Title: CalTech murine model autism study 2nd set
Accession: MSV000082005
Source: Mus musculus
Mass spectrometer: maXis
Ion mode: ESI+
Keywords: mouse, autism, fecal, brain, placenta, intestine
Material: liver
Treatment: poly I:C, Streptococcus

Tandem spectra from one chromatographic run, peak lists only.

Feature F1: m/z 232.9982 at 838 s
-----
90.949;10.00%
115.960;8.26%
125.016;7.82%
134.985;7.61%
145.969;18.26%
146.972;10.44%
160.955;13.92%
162.970;14.14%
163.978;22.39%
164.986;53.91%
165.995;11.52%
182.955;10.65%
184.946;8.70%
190.960;8.26%
190.983;17.82%
191.972;33.47%
192.980;100.00%
199.049;8.70%
208.975;21.96%
209.980;26.73%
210.985;10.00%
212.949;11.52%
-----

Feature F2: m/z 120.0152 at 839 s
-----
96.008;6.29%
101.007;13.83%
105.010;11.32%
107.005;11.63%
108.018;10.06%
108.039;9.12%
109.927;3.78%
111.014;9.44%
112.028;11.95%
112.968;5.03%
113.968;5.03%
116.963;4.72%
120.015;100.00%
-----

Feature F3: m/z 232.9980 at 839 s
-----
112.029;12.43%
144.957;17.75%
145.967;27.81%
148.991;17.75%
151.977;21.01%
158.997;9.47%
161.948;9.17%
162.975;10.95%
163.001;11.54%
163.977;10.36%
164.984;52.34%
168.966;10.95%
180.975;10.06%
190.985;18.35%
191.957;13.61%
191.973;15.09%
192.981;100.00%
196.981;9.47%
206.081;14.79%
208.978;11.54%
209.973;12.72%
213.986;9.17%
-----

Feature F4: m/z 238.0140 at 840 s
-----
105.032;13.01%
126.945;10.97%
131.006;11.79%
145.972;11.38%
148.988;14.23%
164.983;100.00%
165.989;12.60%
167.022;19.51%
175.034;12.60%
177.992;56.10%
190.997;30.49%
191.025;11.38%
195.019;22.36%
196.967;16.66%
196.981;16.66%
208.009;15.86%
209.015;15.44%
213.896;11.38%
214.963;16.26%
224.780;14.23%
227.084;12.60%
234.895;13.01%
-----

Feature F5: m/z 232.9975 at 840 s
-----
115.958;17.80%
116.965;14.97%
131.973;12.43%
133.094;10.17%
133.965;18.36%
145.968;12.43%
152.006;9.89%
160.956;11.58%
161.963;10.45%
163.978;13.84%
164.983;45.48%
165.990;10.17%
190.965;18.08%
190.987;21.75%
191.971;32.20%
192.981;100.00%
193.927;10.74%
208.919;11.30%
208.937;11.87%
208.979;27.12%
209.010;10.74%
209.971;19.49%
-----

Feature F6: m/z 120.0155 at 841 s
-----
97.013;8.07%
105.014;13.33%
107.007;14.38%
108.011;11.23%
113.962;9.83%
116.969;18.25%
120.015;100.00%
-----

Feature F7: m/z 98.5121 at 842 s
-----
74.953;2.53%
78.001;7.70%
86.007;10.23%
87.004;54.15%
95.013;16.00%
95.989;4.09%
96.010;100.00%
-----

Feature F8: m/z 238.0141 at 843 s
-----
145.954;22.74%
146.913;11.37%
146.966;16.08%
149.026;12.55%
154.965;19.60%
160.985;15.30%
163.973;17.26%
164.986;100.00%
165.990;15.69%
167.024;11.37%
177.009;13.33%
177.991;55.27%
188.921;10.98%
191.000;50.98%
195.020;21.96%
195.107;10.20%
196.980;20.40%
208.002;53.32%
214.917;16.08%
215.984;15.69%
216.979;11.77%
238.014;36.87%
-----

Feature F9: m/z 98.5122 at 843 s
-----
77.012;5.19%
87.004;84.96%
88.948;5.71%
90.944;3.46%
95.013;12.46%
96.010;100.00%
96.991;4.15%
-----

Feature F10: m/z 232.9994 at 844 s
-----
90.948;12.09%
115.957;17.38%
132.961;8.31%
132.978;14.61%
148.989;21.15%
151.979;12.60%
160.953;9.32%
161.960;14.61%
162.970;19.90%
164.985;37.28%
179.975;10.08%
188.927;10.08%
189.002;7.81%
190.961;14.36%
191.965;10.33%
192.981;100.00%
199.976;8.31%
208.971;14.36%
209.942;8.81%
209.986;25.44%
210.989;18.90%
211.985;8.31%
-----

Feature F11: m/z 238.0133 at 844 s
-----
107.952;7.59%
111.034;8.15%
131.002;13.21%
145.981;7.59%
147.105;12.08%
148.987;7.87%
163.974;13.21%
164.983;100.00%
169.936;7.87%
170.984;8.15%
174.977;10.11%
176.987;8.99%
177.992;20.51%
179.060;8.99%
191.003;20.51%
195.017;31.47%
196.985;8.71%
203.119;10.11%
208.000;16.58%
213.923;37.08%
231.930;14.33%
238.016;17.70%
-----

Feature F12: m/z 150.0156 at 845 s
-----
79.020;17.16%
83.088;23.12%
105.035;15.66%
108.960;25.37%
111.948;15.66%
122.020;19.40%
126.970;20.14%
130.967;12.68%
131.925;11.94%
132.003;35.82%
132.104;26.86%
132.952;13.43%
138.023;20.14%
140.947;19.40%
146.995;23.88%
150.017;100.00%
-----

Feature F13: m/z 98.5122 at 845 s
-----
77.998;9.44%
82.995;4.72%
87.005;100.00%
88.936;2.87%
90.948;4.72%
96.008;53.96%
96.938;5.73%
97.008;6.74%
-----

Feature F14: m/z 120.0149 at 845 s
-----
84.016;9.09%
96.994;10.91%
105.021;12.27%
106.013;10.91%
108.016;40.45%
108.915;9.09%
111.010;22.73%
111.042;5.91%
116.965;14.55%
118.082;9.55%
120.013;100.00%
-----

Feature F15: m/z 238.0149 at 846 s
-----
129.972;7.73%
144.988;6.32%
145.965;9.60%
148.972;7.50%
149.008;7.26%
164.984;100.00%
165.990;9.13%
174.953;6.09%
177.008;22.25%
177.992;27.88%
179.012;11.71%
186.903;7.97%
188.993;7.50%
198.971;9.37%
208.002;16.16%
209.010;11.24%
213.921;16.16%
214.996;7.03%
216.112;10.54%
226.907;6.56%
231.957;6.79%
234.986;10.30%
-----

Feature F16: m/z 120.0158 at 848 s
-----
84.962;7.39%
96.082;10.74%
100.968;4.70%
101.009;10.06%
107.008;10.06%
108.039;10.40%
111.014;15.77%
112.920;4.03%
113.966;9.06%
114.099;9.39%
114.977;9.39%
116.958;19.46%
117.968;6.71%
120.014;100.00%
-----

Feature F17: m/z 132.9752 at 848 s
-----
86.080;9.84%
86.095;20.47%
87.099;8.66%
90.946;27.18%
95.951;5.12%
97.030;8.66%
109.016;10.63%
112.031;58.28%
113.965;100.00%
114.959;7.88%
118.056;6.69%
121.037;6.69%
122.020;6.69%
123.016;19.29%
125.966;10.23%
-----

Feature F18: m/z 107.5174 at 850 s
-----
84.013;16.32%
93.020;100.00%
95.011;21.09%
102.024;21.77%
-----

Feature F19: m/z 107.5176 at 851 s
-----
77.003;39.50%
78.998;32.10%
81.029;40.75%
86.007;33.33%
93.020;100.00%
97.008;35.79%
99.015;54.30%
-----

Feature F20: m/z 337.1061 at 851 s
-----
93.030;10.50%
116.999;12.84%
149.013;16.35%
149.958;12.06%
177.993;16.35%
196.982;10.50%
212.946;11.68%
226.001;14.39%
234.846;14.01%
238.953;10.50%
244.861;10.50%
244.950;14.78%
253.838;12.45%
253.881;13.23%
263.004;22.57%
263.914;13.62%
277.914;10.50%
291.026;17.90%
308.355;12.84%
308.900;14.39%
320.226;11.29%
337.111;100.00%
-----

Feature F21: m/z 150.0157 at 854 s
-----
84.953;13.49%
89.059;23.00%
93.019;25.40%
105.046;22.22%
107.943;10.31%
108.957;16.66%
115.039;21.43%
120.026;28.57%
126.970;14.29%
127.036;18.26%
128.985;26.20%
129.025;28.57%
130.966;19.04%
132.004;29.37%
132.102;23.00%
134.981;18.26%
140.947;20.63%
144.973;18.26%
147.037;23.80%
150.014;100.00%
-----

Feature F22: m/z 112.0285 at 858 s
-----
75.011;10.44%
84.012;9.77%
90.948;28.96%
93.020;44.43%
97.008;24.91%
98.011;12.79%
99.015;14.48%
102.025;14.48%
106.015;8.08%
107.015;10.44%
108.856;5.73%
109.017;11.79%
110.017;10.10%
112.028;100.00%
-----

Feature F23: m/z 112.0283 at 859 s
-----
90.946;5.17%
93.020;19.56%
99.020;13.04%
112.028;100.00%
-----

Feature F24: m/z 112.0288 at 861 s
-----
75.010;12.00%
83.060;5.18%
84.013;8.70%
88.002;5.88%
93.022;11.53%
97.011;23.54%
98.969;5.41%
99.021;14.36%
100.033;7.29%
106.017;7.76%
107.009;4.00%
109.022;5.18%
112.028;100.00%
-----

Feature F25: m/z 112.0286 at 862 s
-----
82.977;4.25%
84.013;5.84%
88.954;12.39%
93.022;13.81%
97.007;7.61%
97.025;10.97%
99.019;14.69%
100.939;3.89%
102.026;7.61%
112.028;100.00%
-----

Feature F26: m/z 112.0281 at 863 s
-----
75.045;6.13%
79.017;11.41%
83.999;8.46%
88.006;10.99%
88.947;4.44%
90.948;5.50%
93.020;41.02%
97.007;8.46%
97.029;4.44%
97.114;2.54%
99.021;28.54%
106.014;7.61%
107.011;5.50%
112.028;100.00%
-----

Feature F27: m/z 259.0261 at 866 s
-----
130.997;15.92%
131.069;13.88%
131.977;11.43%
149.010;17.96%
158.908;9.80%
159.972;10.21%
166.978;31.42%
167.027;12.24%
167.058;12.24%
184.010;11.02%
184.986;32.64%
197.019;15.52%
201.106;10.61%
202.997;21.63%
212.061;9.80%
218.909;15.92%
221.187;12.66%
221.961;11.02%
223.051;100.00%
224.051;11.43%
249.965;18.77%
257.251;39.18%
-----

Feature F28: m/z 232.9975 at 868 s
-----
84.962;10.35%
116.962;14.48%
131.975;11.04%
140.068;11.38%
148.988;15.17%
162.970;17.24%
163.962;9.31%
164.983;28.27%
168.034;11.72%
168.951;10.00%
173.082;9.66%
174.119;10.00%
177.993;15.86%
188.076;10.35%
190.965;19.65%
190.989;12.07%
191.970;54.49%
192.981;100.00%
193.966;9.31%
203.973;13.45%
208.972;28.27%
209.981;22.41%
-----

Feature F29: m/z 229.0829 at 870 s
-----
114.973;50.24%
129.971;14.03%
131.973;10.86%
135.947;49.32%
136.953;13.12%
143.950;13.12%
145.932;12.67%
147.044;15.83%
153.957;14.93%
161.945;14.03%
163.941;28.05%
169.933;11.31%
170.901;16.28%
171.180;10.86%
179.981;13.12%
181.950;100.00%
186.954;47.51%
186.983;21.72%
193.007;12.67%
204.967;44.34%
207.103;15.38%
229.087;77.83%
-----

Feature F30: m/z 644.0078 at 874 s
-----
140.065;15.23%
300.786;12.38%
337.224;12.85%
344.967;11.43%
381.693;13.33%
391.444;11.90%
396.176;13.81%
434.713;19.04%
438.887;13.81%
443.726;12.38%
448.324;19.04%
473.908;12.38%
474.581;11.90%
480.751;12.85%
484.700;13.33%
497.364;12.38%
497.557;12.85%
504.985;13.33%
515.690;18.09%
519.857;13.33%
540.228;18.09%
644.008;100.00%
-----
